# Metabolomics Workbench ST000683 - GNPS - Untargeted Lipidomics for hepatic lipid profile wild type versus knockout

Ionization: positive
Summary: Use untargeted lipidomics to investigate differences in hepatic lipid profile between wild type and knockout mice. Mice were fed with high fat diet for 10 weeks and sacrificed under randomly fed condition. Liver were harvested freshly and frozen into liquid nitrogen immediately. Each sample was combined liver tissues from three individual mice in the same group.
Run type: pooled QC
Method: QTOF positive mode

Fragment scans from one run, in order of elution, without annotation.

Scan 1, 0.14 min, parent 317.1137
strong (>30%): 256.962 317.114
medium (5-30%): 59.063 98.975 196.942 197.089 214.953 216.944 233.149 257.110 275.160 282.130 282.246 300.184 300.258
weak (<5%): 88.112 102.091 136.921 136.932 146.081 174.078 196.956 196.985 197.049 213.062 219.074 234.079 239.099 257.005 257.050 257.150 258.134 259.178 276.057 299.023 300.133

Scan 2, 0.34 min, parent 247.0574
strong (>30%): 98.983 173.018 247.054
medium (5-30%): 80.974
weak (<5%): 57.036 75.044 155.008 230.059

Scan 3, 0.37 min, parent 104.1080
strong (>30%): 58.067 60.083 104.106
weak (<5%): 56.051 59.074 59.899 64.018

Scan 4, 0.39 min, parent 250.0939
strong (>30%): 136.060 151.952 166.134 167.957 208.179 250.093
medium (5-30%): 114.883 119.036 124.085 124.093 151.982 232.071
weak (<5%): 83.065 84.079 101.057 116.891 150.963 164.118 167.979 192.037 208.115 233.214

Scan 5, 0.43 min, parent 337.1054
strong (>30%): 337.106
medium (5-30%): 136.940 138.938 140.937 236.917 238.914
weak (<5%): 59.061 112.896 114.894 139.940 157.045 164.074 178.870 239.071 239.918 255.093 292.885

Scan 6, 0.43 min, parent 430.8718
strong (>30%): 136.941 234.918 332.896
medium (5-30%): 430.872
weak (<5%): 251.026

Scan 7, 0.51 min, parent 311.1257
strong (>30%): 209.116 237.113 311.125
medium (5-30%): 255.120 293.177 293.208 294.206
weak (<5%): 59.062 91.054 111.043 112.894 114.893 125.060 135.080 136.939 145.103 153.052 163.111 168.101 175.117 181.050 191.103 210.114 212.838 212.852 221.117 228.127 229.110 251.030 255.138 275.209 279.199 293.230 293.248 294.147 294.185

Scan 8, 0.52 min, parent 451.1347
strong (>30%): 451.135
weak (<5%): 96.927 112.899 270.884 299.144 331.116 352.888 353.148 353.166 353.197 355.271 368.861 373.273 387.186 390.818 390.943 391.037 391.137 391.168 391.194 391.290 393.185 395.102 416.286 433.164 433.240 433.339 434.151 434.171 434.203 434.233

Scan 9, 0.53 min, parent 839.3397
strong (>30%): 425.137 453.167
medium (5-30%): 839.342

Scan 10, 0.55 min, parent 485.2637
strong (>30%): 71.061 485.265
weak (<5%): 124.991 245.046 425.130 468.365 483.714

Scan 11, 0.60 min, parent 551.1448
strong (>30%): 453.167
medium (5-30%): 551.140
weak (<5%): 491.126

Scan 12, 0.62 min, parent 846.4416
strong (>30%): 415.211 432.237
medium (5-30%): 119.085 135.080 281.138 846.442
weak (<5%): 295.117 397.201 413.894 430.866

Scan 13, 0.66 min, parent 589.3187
strong (>30%): 175.120 589.326
weak (<5%): 116.070 130.100 158.094 437.189 453.176 529.112 529.156 529.256

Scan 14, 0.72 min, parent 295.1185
strong (>30%): 133.063 277.216 295.120
medium (5-30%): 105.070 151.075 179.140 222.120 231.218 277.108 278.189
weak (<5%): 79.056 97.029 107.086 119.084 127.039 137.102 145.053 147.120 149.023 161.092 162.094 165.016 166.085 203.105 204.100 212.106 221.117 235.129 235.170 249.222 253.145 253.158 277.096 277.122 277.157 278.230

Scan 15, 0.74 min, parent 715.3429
strong (>30%): 437.194
medium (5-30%): 655.135 715.349
weak (<5%): 611.142

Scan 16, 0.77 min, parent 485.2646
strong (>30%): 71.062 485.263
weak (<5%): 88.111 283.170 325.087 425.163 426.117 450.358

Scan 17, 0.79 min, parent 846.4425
strong (>30%): 415.211 432.238
medium (5-30%): 119.086 281.138 846.443
weak (<5%): 135.080 295.117 397.200

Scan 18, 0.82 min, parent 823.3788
strong (>30%): 437.194 823.378
medium (5-30%): 409.175
weak (<5%): 408.188 438.194 439.201 453.169 454.171 455.168 616.178

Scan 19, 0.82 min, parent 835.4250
strong (>30%): 421.220 835.421
medium (5-30%): 437.195
weak (<5%): 287.145 419.182 420.184 420.212

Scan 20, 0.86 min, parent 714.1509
strong (>30%): 654.132 714.152
medium (5-30%): 610.144 672.143
weak (<5%): 537.115 595.118 616.177

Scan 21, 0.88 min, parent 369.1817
strong (>30%): 313.121 369.185
medium (5-30%): 83.050 173.096 175.016 227.048 257.057
weak (<5%): 55.056 59.061 84.079 102.093 133.065 145.099 158.070 197.128 219.107 309.172 310.206 333.263 351.258 351.330

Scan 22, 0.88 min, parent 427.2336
strong (>30%): 59.063 427.238
weak (<5%): 59.086 119.086 147.078 230.244 284.182 307.176 367.122 367.170 367.235 367.251 410.276 410.312

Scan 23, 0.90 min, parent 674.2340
strong (>30%): 614.182 616.178
medium (5-30%): 674.229
weak (<5%): 555.171 557.169 638.158

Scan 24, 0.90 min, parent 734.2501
strong (>30%): 616.178
medium (5-30%): 638.160 674.229 734.254
weak (<5%): 557.167 594.172 617.182

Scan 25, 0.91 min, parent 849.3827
strong (>30%): 435.160 437.194 849.385
medium (5-30%): 453.167 576.512
weak (<5%): 415.216 416.216 417.203 417.224 418.218 434.253 549.481 550.492 552.504 575.508 576.487 577.506 577.533 578.518 616.178 616.201 617.175 639.151 788.096 789.347

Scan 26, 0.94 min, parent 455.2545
strong (>30%): 455.255
medium (5-30%): 59.063
weak (<5%): 119.086 438.236 453.731

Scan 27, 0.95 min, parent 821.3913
strong (>30%): 407.183 437.193 821.386
medium (5-30%): 453.167
weak (<5%): 423.158 437.141 438.190 479.236 616.169 616.193 617.177 674.194 761.269

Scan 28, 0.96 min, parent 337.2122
strong (>30%): 59.063 337.216
medium (5-30%): 133.066 279.097
weak (<5%): 105.071 128.085 159.117 161.097 162.102 170.993 171.104 187.114 216.936 216.957 221.119 254.148 254.179 256.962 277.059 277.150 277.186 319.252 319.275

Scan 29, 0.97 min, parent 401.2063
strong (>30%): 59.063 401.209
medium (5-30%): 88.114 119.087 134.066 170.098 187.111 233.116 234.119 384.181
weak (<5%): 83.046 84.054 89.114 89.119 120.086 129.072 133.068 158.099 159.116 160.116 160.126 169.099 188.113 188.131 239.138 240.133 243.119 296.944 319.104 341.087 341.124 341.167 345.127 345.157 383.316 384.270

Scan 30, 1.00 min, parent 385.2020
strong (>30%): 133.064 251.129
medium (5-30%): 235.127 385.197
weak (<5%): 59.061 88.112 105.070 119.085 130.049 135.077 151.074 217.120 219.040 234.197 235.142 256.268 281.003 324.332 367.185 367.202 367.293 367.329 368.306 368.374 368.391

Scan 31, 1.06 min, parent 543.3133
strong (>30%): 184.073 456.290
medium (5-30%): 175.119 185.076 230.244 366.240 525.314 526.188
weak (<5%): 59.064 86.099 104.107 125.001 129.101 129.112 156.137 231.249 231.261 274.273 437.186 470.131 507.124 507.206 526.361 526.406

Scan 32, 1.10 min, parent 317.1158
strong (>30%): 282.252 300.262 317.116
medium (5-30%): 246.231 256.963 264.239 281.253
weak (<5%): 57.074 58.074 59.063 71.089 72.090 81.070 82.075 83.086 85.106 95.085 98.104 111.116 122.109 138.100 138.134 142.133 156.145 208.183 222.190 236.246 246.210 254.254 256.263 257.098 257.156 299.247 299.269 300.150 300.212

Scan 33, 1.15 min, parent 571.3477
strong (>30%): 571.349
medium (5-30%): 184.073 185.076 186.078
weak (<5%): 86.098 125.002 187.078 274.274 530.111 553.340 569.554

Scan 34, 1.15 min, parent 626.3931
strong (>30%): 568.341
medium (5-30%): 184.073 626.396
weak (<5%): 550.330

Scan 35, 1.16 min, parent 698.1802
strong (>30%): 638.158 698.178
medium (5-30%): 521.141 594.168 656.166
weak (<5%): 498.153 535.161 569.337 579.148

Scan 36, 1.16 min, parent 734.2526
strong (>30%): 616.177
medium (5-30%): 674.229 734.250
weak (<5%): 557.165

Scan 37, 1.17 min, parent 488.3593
strong (>30%): 488.354
medium (5-30%): 233.189 277.217 359.207 415.211 471.330
weak (<5%): 88.112 89.060 119.086 121.063 133.068 133.088 135.082 165.090 177.114 209.116 259.213 271.152 271.159 274.284 277.095 281.134 315.191 321.252 415.242 453.369 471.204 471.238 471.272 471.297 471.363 486.821

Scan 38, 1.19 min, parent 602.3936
strong (>30%): 184.073 544.340
medium (5-30%): 602.393
weak (<5%): 526.332

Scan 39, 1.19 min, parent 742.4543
strong (>30%): 568.341 742.451
medium (5-30%): 184.073
weak (<5%): 542.316 550.327 616.186 638.164

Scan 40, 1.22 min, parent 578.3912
strong (>30%): 184.074 520.341
medium (5-30%): 578.393
weak (<5%): 502.332 531.246 561.272 566.320
